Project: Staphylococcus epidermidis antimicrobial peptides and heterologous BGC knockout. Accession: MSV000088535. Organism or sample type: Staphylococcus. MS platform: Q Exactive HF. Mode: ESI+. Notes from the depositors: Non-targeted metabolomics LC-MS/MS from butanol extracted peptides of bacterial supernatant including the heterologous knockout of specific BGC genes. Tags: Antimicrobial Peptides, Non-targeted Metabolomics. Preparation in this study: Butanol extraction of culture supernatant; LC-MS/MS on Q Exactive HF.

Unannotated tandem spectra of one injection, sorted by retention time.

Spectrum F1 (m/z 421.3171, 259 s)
<productMz>376.2589 219.1807 234.2218 302.1856 57.0707 303.3261 209.1292 146.0610 185.8546 293.1869</productMz>
<abundance>100 16 13 9 8 7 6 6 6 6</abundance>

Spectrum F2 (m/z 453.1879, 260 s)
<productMz>453.1878 240.2315 74.0968 303.3311</productMz>
<abundance>100 15 11 10</abundance>

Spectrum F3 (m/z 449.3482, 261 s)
<productMz>376.2590 74.0970 57.0705 302.1861 293.1855 292.2018 209.1284 449.3483</productMz>
<abundance>100 99 13 9 5 4 3 2</abundance>

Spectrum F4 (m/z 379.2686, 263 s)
<productMz>379.2682 57.0705 305.1960 58.0738 304.1906 296.1939 303.3450 303.3112 167.8894 294.2085 58.9340 89.9120</productMz>
<abundance>100 19 12 8 8 7 7 5 4 4 4 4</abundance>

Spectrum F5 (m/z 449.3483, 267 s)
<productMz>376.2591 74.0970 57.0705 302.1867 293.1859 292.2024 209.1281</productMz>
<abundance>100 93 12 7 5 3 3</abundance>

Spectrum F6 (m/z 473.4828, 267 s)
<productMz>226.2528 254.2840 473.4841 58.0657 303.3372</productMz>
<abundance>100 96 18 3 3</abundance>

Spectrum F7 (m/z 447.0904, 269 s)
<productMz>447.0901 207.0712 341.0283 206.0626 217.9421 178.0323 303.3326 190.0682 227.2563 359.0386 260.2360 232.0790 385.2251 262.0444 409.9987 147.9972 95.0104 356.2914 91.9629</productMz>
<abundance>100 76 27 26 23 11 9 9 9 8 6 6 5 5 5 5 4 4 4</abundance>

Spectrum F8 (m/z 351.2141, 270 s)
<productMz>351.2137 333.2032 144.0805 303.3296 208.2063 257.3231 72.0290 66.9982</productMz>
<abundance>100 19 9 6 5 4 4 4</abundance>

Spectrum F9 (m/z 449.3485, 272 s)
<productMz>376.2591 74.0970 57.0706 302.1848 303.3179 376.3135 293.1851 292.2003 303.3560 51.8998 54.0053</productMz>
<abundance>100 88 10 7 6 4 4 3 2 2 2</abundance>

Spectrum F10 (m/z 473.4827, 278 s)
<productMz>254.2839 226.2527 473.4828 58.0658</productMz>
<abundance>100 94 16 4</abundance>

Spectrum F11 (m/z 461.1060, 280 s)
<productMz>461.1062 207.0713 206.0634 341.0284 178.0316 57.0705 190.0682 359.0379 219.2420 329.0274 214.0683 259.0889 219.2683 262.0457 232.0777 400.0286 84.1022 391.0229 271.9729 54.8938 144.9881 319.0583</productMz>
<abundance>100 93 40 34 20 19 10 10 10 7 7 6 5 5 4 3 3 3 3 3 3 3</abundance>

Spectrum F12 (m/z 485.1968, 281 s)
<productMz>485.1962 202.1229 365.1177 188.1069 231.1616 303.3236 309.0554 57.0707 293.0258 335.0699 383.1276 321.0568 322.0663 53.9096 323.0742 256.8636 387.4667 238.1572 334.8764 68.9957 117.0385 59.0498</productMz>
<abundance>100 77 43 32 28 13 12 9 9 8 8 7 7 6 5 5 5 4 4 4 4 4</abundance>

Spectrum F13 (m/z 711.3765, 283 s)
<productMz>365.1415 383.1535 347.1293 229.0518 219.1596 245.0478 532.5808 59.0496 415.8977 93.0630</productMz>
<abundance>100 20 15 15 14 6 4 3 3 3</abundance>

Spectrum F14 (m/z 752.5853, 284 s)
<productMz>74.0970 680.4734 219.1500 57.0706 303.3170 89.0598 303.3511</productMz>
<abundance>100 19 14 6 5 4 4</abundance>

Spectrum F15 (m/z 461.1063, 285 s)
<productMz>461.1063 207.0711 341.0271 206.0632 218.0211 178.0327 57.0706 190.0688 359.0406 214.0682 232.0794 329.0267 259.0899 303.3439 178.0703 98.1188 373.1086 225.8249</productMz>
<abundance>100 71 38 36 18 16 13 9 9 7 6 5 5 5 4 4 4 4</abundance>

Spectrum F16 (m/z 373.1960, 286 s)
<productMz>373.1957 355.1858 303.3250 217.0816 355.1369 273.1066 57.0706 311.1970 116.1006 111.0310 127.0141</productMz>
<abundance>100 25 12 7 5 4 4 4 4 3 3</abundance>

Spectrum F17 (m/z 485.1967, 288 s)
<productMz>485.1961 202.1227 365.1176 231.1616 188.1070 218.8050 309.0550 57.0704 383.1304 335.0710 295.0397 53.9096 266.1168 238.1592 307.0645 470.2324 202.1576 252.8672 69.0706 85.0009</productMz>
<abundance>100 64 35 28 27 13 11 10 5 5 4 4 4 3 3 3 3 3 3 3</abundance>

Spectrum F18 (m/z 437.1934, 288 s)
<productMz>437.1890 419.2412 401.2310 303.3476 303.3141 87.0197 178.8029 293.1065 204.1540</productMz>
<abundance>100 42 18 12 7 7 6 6 5</abundance>

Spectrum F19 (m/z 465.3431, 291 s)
<productMz>74.0970 308.1965 57.0705 392.2539 374.2434 207.1124 224.1385 303.3304 89.9131 410.7307 273.9665 436.4955 424.2494 316.9156</productMz>
<abundance>100 92 62 58 55 23 11 5 5 4 4 4 3 3</abundance>

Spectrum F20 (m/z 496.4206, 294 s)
<productMz>74.0970 57.0705 303.3191 295.7831 194.8225 243.7377 239.1290</productMz>
<abundance>100 8 6 5 5 5 4</abundance>

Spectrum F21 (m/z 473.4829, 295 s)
<productMz>254.2840 226.2528 473.4832 58.0658</productMz>
<abundance>100 88 16 4</abundance>

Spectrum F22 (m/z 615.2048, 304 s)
<productMz>615.1995 360.1594 361.1663 332.1294 513.1332 487.3250 413.1879 358.1424 303.3244 330.1152 359.1504 59.0498 204.0535 253.1078 285.2832 74.0967</productMz>
<abundance>100 42 21 9 8 5 4 4 4 3 3 3 2 2 2 2</abundance>

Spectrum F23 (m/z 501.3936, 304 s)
<productMz>254.2838 226.2529 282.3153 74.0968 254.2482 230.1533 282.2786 194.1913 136.0620 72.0448 58.0658 276.2671 367.1125 303.3447 195.1948 437.6992 57.0706 340.9155 69.0704 93.9691</productMz>
<abundance>100 64 21 9 9 9 9 6 5 5 4 4 3 3 3 3 3 2 2 2</abundance>

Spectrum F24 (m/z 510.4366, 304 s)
<productMz>74.0970 219.1593 57.0708 325.2863 58.0658 297.2531 470.7072 81.0707 117.0177</productMz>
<abundance>100 19 12 12 10 9 6 6 5</abundance>

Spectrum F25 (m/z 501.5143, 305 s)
<productMz>254.2840 226.2529 282.3158 501.5209 254.2487 230.1533 282.2796 303.3169 136.0618 72.0451 276.2675 74.0970 58.0657 57.0707 100.1127 143.1461 102.9785 325.7893 208.2158 54.0354</productMz>
<abundance>100 53 19 17 11 10 9 8 7 4 4 4 3 3 3 3 3 3 2 2</abundance>

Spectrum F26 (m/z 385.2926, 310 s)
<productMz>385.2918 217.2346 329.1559 217.2095 303.3467 303.3133 266.9773 290.7206 89.9378</productMz>
<abundance>100 26 11 7 5 5 4 4 4</abundance>

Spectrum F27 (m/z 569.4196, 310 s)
<productMz>74.0970 303.3471 57.0705 75.1002 303.3125 226.2542 266.7029 86.0121 63.9737</productMz>
<abundance>100 11 11 8 8 7 5 4 4</abundance>

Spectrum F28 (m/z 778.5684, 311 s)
<productMz>74.0970 57.0706 219.1571 89.0600 263.2571 148.8513</productMz>
<abundance>100 12 12 3 3 3</abundance>

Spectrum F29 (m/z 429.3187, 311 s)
<productMz>429.3244 217.7458 315.2775 189.1389 275.1756 161.1082 243.1861 285.2344 91.0577 271.2152 303.3402 240.0548 386.1088 167.0544 58.9578</productMz>
<abundance>100 11 8 6 6 4 4 4 3 3 2 2 2 2 1</abundance>

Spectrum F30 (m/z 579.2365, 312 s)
<productMz>453.1310 219.1527 74.0971 579.2350 57.0705 275.0947 181.0156 273.2920 453.0677</productMz>
<abundance>100 16 12 7 6 5 4 4 3</abundance>

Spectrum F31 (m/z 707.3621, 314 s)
<productMz>707.3635 587.4110 303.3249 142.9393 74.0971 513.4589 239.0872 187.0863</productMz>
<abundance>100 20 4 2 2 2 2 2</abundance>

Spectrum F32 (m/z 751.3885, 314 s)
<productMz>751.3840 631.4389 217.0771 217.1027 303.3279 368.3517 541.5248 142.9394 311.2208 454.4309</productMz>
<abundance>100 26 12 6 5 3 3 2 2 2</abundance>

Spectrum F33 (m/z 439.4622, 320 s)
<productMz>226.2165 254.2481 439.4597 254.2826 226.2527 169.1587 240.2317 57.0706 95.0861 422.4356 71.0862 393.2525 217.8479 85.1016 81.0703 58.0657 109.1012 197.1901</productMz>
<abundance>100 77 57 14 11 7 7 6 6 6 6 5 5 4 3 3 3 3</abundance>

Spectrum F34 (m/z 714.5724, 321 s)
<productMz>74.0970 218.0951 57.0705 57.0342 59.0498 89.0600 561.8275 663.2687 293.9069 91.9251</productMz>
<abundance>100 15 12 11 10 5 4 3 3 3</abundance>

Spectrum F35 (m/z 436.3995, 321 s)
<productMz>74.0969 102.0474 51.0021 134.9092</productMz>
<abundance>100 24 23 23</abundance>

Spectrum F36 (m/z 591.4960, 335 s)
<productMz>591.4955 218.1224 218.0968 74.0970 299.2585 303.3190 71.0863 303.3521 57.0706 136.1123 196.7732 114.9504</productMz>
<abundance>100 16 15 10 8 8 7 7 6 6 5 5</abundance>

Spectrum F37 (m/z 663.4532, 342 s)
<productMz>495.2659 439.2032 383.1405 551.3284 327.0782 57.0705 607.3875 55.0282 74.0970 251.0470 303.3403</productMz>
<abundance>100 66 46 38 35 20 7 4 4 3 2</abundance>

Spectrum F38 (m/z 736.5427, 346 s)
<productMz>74.0970 57.0705 495.2660 551.3279 439.2023 383.1406 607.3885 217.0454 327.0769</productMz>
<abundance>100 14 11 6 6 4 4 3 2</abundance>

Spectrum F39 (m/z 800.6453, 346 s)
<productMz>74.0971 217.7514 57.0705 303.3380 540.6508 89.0596 84.1165 70.0241 314.7580 103.1397 361.7245</productMz>
<abundance>100 14 13 6 5 4 4 4 4 4 4</abundance>

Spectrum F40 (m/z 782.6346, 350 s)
<productMz>74.0970 219.1506 57.0707 59.0499 89.0599 312.1034 303.3415 219.1728 535.2155 443.3225 588.3595 215.2029 237.2994 172.1072 56.9993</productMz>
<abundance>100 13 12 10 5 4 4 4 4 4 4 4 4 3 3</abundance>

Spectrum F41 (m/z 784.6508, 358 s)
<productMz>74.0970 57.0706 303.3336 86.9136 370.4370 64.9045</productMz>
<abundance>100 18 4 3 3 3</abundance>

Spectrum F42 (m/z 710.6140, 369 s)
<productMz>74.0970 303.3352 57.0706 464.1095 59.0498 183.0215</productMz>
<abundance>100 17 15 5 5 5</abundance>

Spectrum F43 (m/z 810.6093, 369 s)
<productMz>74.0970 303.3297 57.0706 59.0499 176.2028 87.9293 324.9627 143.0862</productMz>
<abundance>100 15 13 6 4 3 3 3</abundance>

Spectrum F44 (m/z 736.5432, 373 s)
<productMz>74.0970 57.0705 495.2662 551.3265 439.2038 607.3889 383.1400 303.3311 327.0776</productMz>
<abundance>100 13 12 8 6 3 3 3 2</abundance>

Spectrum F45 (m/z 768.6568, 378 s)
<productMz>74.0970 219.1275 57.0705 303.3320 610.5154 314.8175 589.3088 232.0160</productMz>
<abundance>100 26 20 12 8 7 7 6</abundance>

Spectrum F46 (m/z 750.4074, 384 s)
<productMz>709.3802 74.0969 693.3498 218.2728 57.0705 750.3964 709.2512 471.1488 303.3338 586.2087 403.2511 314.3562</productMz>
<abundance>100 50 26 15 8 8 7 7 5 4 4 4</abundance>

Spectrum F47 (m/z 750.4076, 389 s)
<productMz>709.3801 693.3491 74.0971 218.2610 750.4034 57.0706 487.1800 331.1457 653.3177 333.0661 471.1503 303.3222 147.1168 637.2839 114.0443 425.8209 296.7301</productMz>
<abundance>100 24 14 12 8 6 6 4 3 3 3 3 3 2 2 2 2</abundance>

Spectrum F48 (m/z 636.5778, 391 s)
<productMz>74.0971 185.1535 303.3209 57.0705 72.9026 406.0045 376.2462 62.9781</productMz>
<abundance>100 18 16 15 8 8 6 5</abundance>

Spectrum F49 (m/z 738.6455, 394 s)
<productMz>74.0970 57.0706 59.0499 303.3426 71.0863 657.4526 345.2664 75.1001 222.0162 122.1085 272.2425 710.6885 85.1007 89.0911</productMz>
<abundance>100 20 10 7 5 5 5 5 4 4 4 4 4 4</abundance>

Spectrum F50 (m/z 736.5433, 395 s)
<productMz>74.0970 57.0706 495.2676 439.2012 551.3300 59.0498 383.1404 607.3866 73.0291 327.0771</productMz>
<abundance>100 12 11 6 6 5 4 4 3 2</abundance>

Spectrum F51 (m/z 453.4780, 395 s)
<productMz>240.2320 268.2633 453.4753 436.4512 57.0705 95.0859 85.1018 183.1740 254.2848 226.2527 71.0861 109.1014 58.0658</productMz>
<abundance>100 60 53 7 6 5 5 5 4 4 3 3 2</abundance>

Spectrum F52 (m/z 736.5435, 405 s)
<productMz>74.0970 57.0706 495.2658 551.3271 383.1386 439.2009 607.3892 303.3381</productMz>
<abundance>100 15 11 7 6 5 4 3</abundance>

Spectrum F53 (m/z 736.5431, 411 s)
<productMz>74.0970 57.0706 495.2686 439.2032 551.3273 219.1296 383.1406 607.3875 327.0788</productMz>
<abundance>100 11 10 6 6 5 5 4 3</abundance>

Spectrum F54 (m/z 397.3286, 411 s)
<productMz>397.3298 219.1411 219.1149 303.3168 276.3044 193.0713 98.0280 67.0589</productMz>
<abundance>100 17 12 6 6 6 6 5</abundance>

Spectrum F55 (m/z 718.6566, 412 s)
<productMz>74.0970 217.8115 57.0706 306.9416 303.3221 272.2331 203.9486 99.0255</productMz>
<abundance>100 30 14 6 5 5 5 5</abundance>

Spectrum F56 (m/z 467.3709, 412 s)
<productMz>282.2790 254.2476 219.1303 226.2519 180.1247 182.9451 72.0452 317.6620 105.9510</productMz>
<abundance>100 36 28 7 7 7 6 6 6</abundance>

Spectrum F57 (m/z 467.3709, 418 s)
<productMz>467.3680 282.2791 254.2484 219.1211 282.2466 109.1009 439.5135 221.2660 226.2522 131.1235</productMz>
<abundance>100 84 28 16 10 6 6 5 5 5</abundance>

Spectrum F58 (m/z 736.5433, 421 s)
<productMz>74.0970 57.0705 495.2653 551.3248 439.2012 303.3246 607.3909 383.1423 586.5731</productMz>
<abundance>100 13 12 7 6 4 4 2 2</abundance>

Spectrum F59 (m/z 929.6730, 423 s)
<productMz>929.6735 217.1355 217.1113 303.3369 217.1676 541.9918 69.0640 235.9590 316.7094 89.0073</productMz>
<abundance>100 25 14 8 6 5 5 5 4 4</abundance>

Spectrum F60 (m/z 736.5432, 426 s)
<productMz>74.0970 57.0706 495.2642 439.2038 551.3260 383.1391 219.7458 607.3886 327.0810 507.6689</productMz>
<abundance>100 12 12 6 6 6 5 5 3 2</abundance>
